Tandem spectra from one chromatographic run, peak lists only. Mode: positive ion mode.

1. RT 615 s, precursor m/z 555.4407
555.4364:100 287.1971:74 552.6367:65 536.5394:37 298.3123:29 537.5458:28 288.2018:26 284.2964:19 256.2643:16 536.5012:13 280.3026:12 553.8491:12 270.2752:10 296.2931:10 268.3102:8 553.3110:8 553.3688:8 535.5311:8 271.2817:8 552.5422:8 287.1308:8 184.8897:8 519.5426:8 266.2981:7 518.4910:7 551.6348:7 553.6419:7 500.4097:6 518.5309:6 553.4213:6 316.3301:6 381.1918:6 513.0153:6 534.5301:6 95.0832:6 300.3581:6

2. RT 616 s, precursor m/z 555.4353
287.1967:100 555.4363:89 536.5414:58 552.6398:24 537.5469:21 284.2935:20 288.2030:17 298.3107:17 256.2652:15 553.3511:10 553.6324:9 270.2746:9 254.2850:8 280.3007:8 313.2140:7 316.3241:6 281.3015:6 299.3134:6 553.8508:5 518.5287:5 551.6442:5 273.1774:4 316.2999:4 184.9581:4 452.8820:4 287.1308:4 85.1009:4 170.9792:4 537.5048:4 242.2436:3 305.2003:3 123.1187:3 296.2916:3 537.2412:3 174.9971:3 536.4693:3

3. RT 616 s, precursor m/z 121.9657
121.9653:100 83.0596:8

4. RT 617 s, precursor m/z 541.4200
541.4159:100 287.1971:43 288.2000:12 299.1862:6 539.5229:5 538.5086:5 238.9881:4 283.2231:4 500.9897:4 539.4335:4 486.2528:4 522.5417:3 539.2800:3 525.4844:3 271.9845:3 291.0483:3 500.5097:3 181.0782:3 311.2610:3 317.1967:3 538.2560:3 151.1100:3 264.2740:3 359.3100:3 538.3510:3 360.9832:2 404.9078:2 228.2264:2 203.0254:2 472.3168:2 539.1721:2

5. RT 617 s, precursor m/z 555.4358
555.4360:100 287.1960:90 536.5421:50 537.5438:23 298.3115:22 552.6463:14 288.2006:12 256.2631:10 284.2935:9 266.2812:8 270.2825:8 280.3010:7 313.2146:7 314.2166:6 316.3106:5 553.6429:5 299.3521:5 534.5266:4 95.0857:4 317.3267:4 518.5229:3 551.6353:3 296.3055:3 257.2552:3 125.1169:3 537.4550:3 84.0177:3 424.3628:3 109.1021:3 311.2990:3 536.4501:3 399.9963:3 535.4037:2 553.2836:2 312.3252:2 331.3353:2

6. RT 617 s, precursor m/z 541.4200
541.4197:100 287.1987:27 288.2041:13 289.2090:4 299.1945:3 404.9112:3 539.2769:3 523.5222:2 539.3925:2 205.1164:2 266.9799:2 300.2012:2 90.9745:2 158.9706:2 328.2362:2 538.3224:2 425.9651:2 538.4837:2 301.1819:2 305.2042:2 538.4517:2 211.2078:1 502.9450:1 535.5134:1 304.9798:1 287.1251:1 336.0538:1 518.9946:1 135.1147:1 455.0049:1 500.2738:1 538.8611:1 240.9734:1 250.9967:1 236.0089:1 201.9558:1

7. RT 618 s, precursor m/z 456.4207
456.4199:100 322.9691:12 440.4008:10 139.0379:8 431.2623:8 453.4319:8 134.9665:7 185.9009:7 438.4013:7 140.0703:7 408.4241:7 135.1184:6 327.1781:6 173.0561:6 369.1905:6 412.2441:6 453.3503:6 160.0471:5 210.0190:5 187.0426:5 252.8714:5 266.1342:5 351.3104:5 388.9825:5

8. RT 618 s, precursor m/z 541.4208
541.4208:100 287.1983:34 288.2018:4 299.1990:3 287.1465:1 289.2016:1 539.5133:1 539.2638:1 234.9230:1 470.9806:1 472.9692:1 491.2941:1 450.1342:1 327.1703:1 473.1814:1 282.2828:1 342.1609:1 500.2804:1 537.3273:1 539.3082:1 256.2681:1 373.3057:1 473.3745:1 148.0789:1 539.0537:1 135.0001:1 142.9373:1 310.8411:1 503.0928:1 226.9489:1 333.2123:1 367.1567:1 90.9765:1 295.8806:1 493.4057:1 493.9760:1

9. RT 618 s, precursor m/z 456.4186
456.4213:100 220.9765:8 310.1455:7 380.3274:7 323.0468:6 187.0323:6 369.3057:6 148.1190:5 435.0012:5 233.2247:5 129.0720:5 179.0797:5 454.4425:5 255.1261:5 397.2236:4 388.6526:4 454.3664:4 436.4019:4 441.3829:4 454.3172:4 188.0445:3 439.3929:3

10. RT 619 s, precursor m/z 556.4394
287.1962:100 536.5416:82 554.5558:81 556.4451:30 553.8447:27 537.5442:25 553.2608:23 284.2947:19 554.3809:17 554.8878:17 256.2682:15 518.5232:14 554.4569:14 266.2866:13 270.2848:13 430.9390:13 313.2160:12 538.5493:12 297.8948:11 304.1677:11 298.3135:11 553.3793:9 289.2027:9 553.4835:9 328.2228:9 515.0092:8 518.9852:8 280.3001:8 497.0015:8 81.0666:8 109.0958:8 281.2786:8 301.2112:8 265.0609:7 270.2496:7 514.4278:7

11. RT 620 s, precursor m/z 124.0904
124.0867:100 92.9306:1 83.0597:1

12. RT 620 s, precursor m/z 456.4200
456.4206:100 158.9654:12 127.1092:6 386.9785:4 187.0096:4 268.2539:4 135.1168:4 149.1293:4 279.7322:4 217.1779:3 295.1670:3 421.3975:3 203.1850:3 265.0302:3 439.3891:3 215.1773:3 219.0233:3 387.1956:3 187.0370:3 209.9766:3 226.9508:3 386.9432:3 387.0268:3 454.3557:3 226.0581:3 389.2336:3 397.9979:3 454.3151:3 396.9876:3 408.4216:3 454.0166:3 386.0929:2

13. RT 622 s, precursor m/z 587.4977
587.5019:100 585.4689:19 199.1252:14 585.2853:8 449.1573:8 476.1230:7 341.1911:7 176.9952:6 584.4110:6 264.2616:6 315.1925:6 83.0829:5 305.2483:5 521.0431:5 216.9278:5 316.2365:5 130.0641:4 170.0794:4 585.0670:4 427.2581:4 543.3754:4 282.2844:4 182.0932:4 226.9550:4 308.2967:4 456.4280:4 460.9597:4 539.5037:4 585.5946:4 544.9219:3 559.0103:3

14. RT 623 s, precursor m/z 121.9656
121.9658:100 82.0633:7

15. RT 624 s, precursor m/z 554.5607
551.6346:100 554.5552:58 536.5435:48 552.6444:38 270.2796:29 287.1959:24 284.2960:20 537.5487:20 550.6207:10 252.2728:10 298.3483:8 299.3472:7 266.2863:6 285.3057:6 420.9016:5 518.5208:5 552.5814:5 298.3050:5 267.2866:5 352.8959:4 271.2653:4 313.2181:4 514.7714:4 388.9405:4 465.2599:4 83.0837:3 96.0941:3 226.9556:3 465.8383:3 267.2499:3 393.3082:3 80.9497:3 369.2309:3 460.3722:3 536.2792:3 551.5342:3

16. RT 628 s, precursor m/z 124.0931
83.0569:100 108.0446:80 84.0406:63

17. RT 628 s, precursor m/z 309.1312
309.1342:100 240.9663:14 195.9720:11 243.9375:8 295.1171:7 307.1966:7 307.1545:7 172.9829:6 270.2649:6 209.1070:5 170.9668:5 240.9008:5 176.0669:5 266.0933:4 215.1043:4 251.1287:4

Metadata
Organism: Homo sapiens
Instrument: impact
Sample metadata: clinical group: healthy; method: C18 reverse phase, ESI positive, Maxis Impact HD; extract: ethanol-water (9:1); time: day 18; material: feces
Study: Malawi Legume Study
MassIVE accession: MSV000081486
